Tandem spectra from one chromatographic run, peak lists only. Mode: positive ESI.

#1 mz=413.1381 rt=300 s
strong (>30%): 142.9390
medium (5-30%): 133.0640 144.9384 159.1169 160.9504 197.1301 213.1649 253.1948 254.2037 271.2030 295.1981

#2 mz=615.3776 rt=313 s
strong (>30%): 385.3065 403.3174
medium (5-30%): 113.0954 129.0903 135.1178 159.1179 161.1327 164.9222 175.1471 180.8946 201.1650 213.1624 227.1777 241.1969 251.1820 253.1939 254.1991 255.2121 285.1236 349.2898 350.2916 367.2959 368.3033 386.3130 387.3169 440.3458 540.0096
weak (<5%): 107.0871

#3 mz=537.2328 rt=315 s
strong (>30%): 359.2564 360.2604
medium (5-30%): 199.0217 377.2641 378.2760 535.2888
weak (<5%): 135.1215 161.1335

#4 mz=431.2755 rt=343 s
strong (>30%): 431.2762
weak (<5%): 111.0411 215.1813 429.2369

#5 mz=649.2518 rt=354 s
strong (>30%): 299.1387
medium (5-30%): 300.1432 301.1422 326.1244 327.1308 428.1569 429.1744 646.3671 649.2551
weak (<5%): 255.1132 488.2638 532.9700 572.2303

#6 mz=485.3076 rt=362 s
strong (>30%): 485.3080
medium (5-30%): 483.2988
weak (<5%): 358.8983

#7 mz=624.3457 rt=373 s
strong (>30%): 622.0285
medium (5-30%): 540.0057
weak (<5%): 255.2101 331.9552 393.9696 413.9759 415.9731 455.9870 475.9949 477.9903 541.0087 558.0175

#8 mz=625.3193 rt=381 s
strong (>30%): 622.0293
medium (5-30%): 540.0067 623.0319
weak (<5%): 269.9392 331.9543 351.9604 393.9710 413.9795 415.9727 455.9870 475.9935 477.9893 478.9935 541.0102 558.0171

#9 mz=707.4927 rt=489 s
strong (>30%): 707.4914
medium (5-30%): 531.2595

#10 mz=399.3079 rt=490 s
strong (>30%): 399.3087
medium (5-30%): 311.2946
weak (<5%): 283.2641 312.3050 343.2199

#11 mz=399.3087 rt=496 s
strong (>30%): 311.2950 399.3074
medium (5-30%): 312.2989
weak (<5%): 109.0989 111.1167

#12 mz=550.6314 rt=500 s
strong (>30%): 550.6301
medium (5-30%): 512.3387 548.8720
weak (<5%): 509.2808

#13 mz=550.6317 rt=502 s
strong (>30%): 550.6287
medium (5-30%): 511.3382
weak (<5%): 512.3553

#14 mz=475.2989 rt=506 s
strong (>30%): 251.0473 307.1083 363.1713
medium (5-30%): 252.0512 308.1130 364.1774
weak (<5%): 123.0824 147.1194 253.0540 269.0569 329.1760 365.1697 419.2263 473.3137

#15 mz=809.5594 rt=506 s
strong (>30%): 809.5585
medium (5-30%): 353.2650
weak (<5%): 80.9491 354.2710 363.1663 419.2369 477.2934

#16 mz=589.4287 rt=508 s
strong (>30%): 589.4279
weak (<5%): 138.0563 237.1140 249.1078 519.2576 587.5468

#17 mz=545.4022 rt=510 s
strong (>30%): 545.4032
medium (5-30%): 172.8385
weak (<5%): 485.2575

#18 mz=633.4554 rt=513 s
strong (>30%): 633.4564
medium (5-30%): 343.2254
weak (<5%): 237.1077 344.2282 345.2337

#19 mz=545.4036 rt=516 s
strong (>30%): 545.4030
medium (5-30%): 511.3361

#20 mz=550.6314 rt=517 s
strong (>30%): 550.6312
medium (5-30%): 471.3679
weak (<5%): 82.9459 198.8654 298.3462 325.1627 472.3686 493.2928

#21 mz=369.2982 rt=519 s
strong (>30%): 369.2976
medium (5-30%): 324.3203
weak (<5%): 209.0798

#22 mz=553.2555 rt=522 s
strong (>30%): 550.6288 551.6323 553.2561
medium (5-30%): 298.3472
weak (<5%): 80.9470 198.8600 419.1896 420.1831

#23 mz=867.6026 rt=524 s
strong (>30%): 867.6025
weak (<5%): 140.0689

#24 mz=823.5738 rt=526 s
strong (>30%): 823.5766
weak (<5%): 197.0780

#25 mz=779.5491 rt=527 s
strong (>30%): 779.5489
weak (<5%): 135.0036

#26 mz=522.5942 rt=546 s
strong (>30%): 522.5983
medium (5-30%): 123.0386 381.2949 519.4028

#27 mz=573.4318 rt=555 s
strong (>30%): 573.4357
medium (5-30%): 123.0421
weak (<5%): 184.8905 371.1680

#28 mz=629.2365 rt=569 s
strong (>30%): 331.1033 343.1034
medium (5-30%): 332.1052 344.1078
weak (<5%): 123.0420 167.0717 179.0780 193.0816 223.0936 309.1364 333.1085 471.3823 626.3129 627.4286 629.2389

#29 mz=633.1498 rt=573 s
strong (>30%): 633.1492
medium (5-30%): 223.0623 356.0687 357.0688
weak (<5%): 73.0464 123.0432 149.0452 224.0661 225.0567 227.0371 267.0016 268.9988 281.0470 282.0481 283.0498 285.0099 286.0098 287.0117 299.0658 300.0651 301.0608 311.2976 331.1080 342.0178 355.0695 358.0659 359.0759 361.0269 373.0998 374.0933 431.0846 630.3451 631.3502 631.4779

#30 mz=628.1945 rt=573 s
strong (>30%): 223.0643 225.0441 281.0515 285.0085 299.0626 331.1031 355.0696 356.0695
medium (5-30%): 73.0476 149.0429 167.0556 197.0776 207.0323 224.0637 266.9980 282.0579 286.0141 287.0101 297.0800 300.0633 301.0584 332.1114 341.0145 342.0189 343.1011 344.1064 357.0671 358.0670 359.0253 360.0303 361.0248 371.1022 372.1039 373.0915 429.0855 625.0311

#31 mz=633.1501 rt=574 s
strong (>30%): 633.1500
medium (5-30%): 331.1054 332.1040 355.0708 357.0674
weak (<5%): 123.0406 137.0547 177.1278 195.0982 223.0652 224.0655 225.0538 267.0004 281.0497 282.0492 285.0135 286.0090 287.0105 288.0074 299.0622 343.1037 344.1070 356.0711 358.0779 359.0651 361.0217 631.4563 631.4858

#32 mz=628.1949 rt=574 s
strong (>30%): 223.0636 285.0118 299.0623 331.1026 343.1067 355.0703
medium (5-30%): 73.0479 149.0441 207.0287 224.0653 225.0421 266.9960 268.0023 281.0507 286.0123 287.0043 299.1060 300.0559 332.1079 341.0266 344.1096 356.0705 357.0678 359.0258 371.1066 372.1083 429.0887 430.0889 625.0308 626.4091
weak (<5%): 181.0870 301.0602 313.1764 343.0038 358.0622 625.3270

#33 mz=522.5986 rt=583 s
strong (>30%): 522.5957
weak (<5%): 235.1323

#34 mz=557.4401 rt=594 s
strong (>30%): 557.4369
medium (5-30%): 123.0461 181.0859 184.8875 197.0781 357.0789 555.3694
weak (<5%): 181.0443 253.1017

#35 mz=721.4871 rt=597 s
strong (>30%): 721.4874
medium (5-30%): 181.0849 211.0928 437.2126 511.3891 533.3732
weak (<5%): 123.0405

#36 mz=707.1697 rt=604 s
strong (>30%): 707.1697
medium (5-30%): 355.0691 357.0683
weak (<5%): 149.0474 195.0991 223.0643 224.0641 225.0440 226.0422 267.0019 267.9959 281.0499 283.0498 285.0128 286.0118 287.0126 297.0796 299.0599 300.0643 301.0641 302.0570 341.0166 342.0169 343.0168 356.0696 358.0715 359.0395 360.0386 361.0243 362.0272 371.0979 372.1064 373.0938 430.0880 431.0854 705.5068

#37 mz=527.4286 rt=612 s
strong (>30%): 527.4292
medium (5-30%): 137.0562 184.8886 193.0825 197.0794 221.1119 251.0886 524.5960
weak (<5%): 190.9019 525.4243

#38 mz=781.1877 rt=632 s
strong (>30%): 781.1863
medium (5-30%): 223.0647 285.0097 299.0634 355.0690 356.0696 357.0666 359.0285 361.0281 373.1001
weak (<5%): 123.0409 149.0461 197.0756 209.0775 225.0436 266.9972 281.0482 282.0493 283.0511 287.0099 300.0618 301.0631 341.0150 342.0188 343.0148 357.0224 358.0688 360.0280 371.1026 372.1020 375.0848 429.0861 430.0928 431.0923 432.0906 504.1065

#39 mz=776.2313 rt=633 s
strong (>30%): 299.0617 355.0699 356.0722 359.0267
medium (5-30%): 149.0449 181.0839 223.0642 224.0640 225.0432 239.0948 266.9990 268.0021 281.0521 282.0521 285.0110 286.0086 297.0831 300.0581 301.0520 341.0186 342.0137 357.0683 360.0252 361.0265 371.1016 372.1015 429.0882 430.0837 445.1190
weak (<5%): 167.0553 226.0499 271.1146 298.0820 373.0934 374.1018 415.0329

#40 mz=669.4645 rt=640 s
strong (>30%): 669.4681
medium (5-30%): 123.0420 138.0650 183.0629 193.0822 237.1064 279.1241 283.2565 284.8132 311.2970 666.6298 667.4178

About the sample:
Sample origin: Homo sapiens
Instrument: maXis
Preparation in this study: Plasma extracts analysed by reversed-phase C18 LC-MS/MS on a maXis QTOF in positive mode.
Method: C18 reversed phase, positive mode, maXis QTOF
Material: blood plasma
Dataset: ONR - Human-Plasma - QTOF
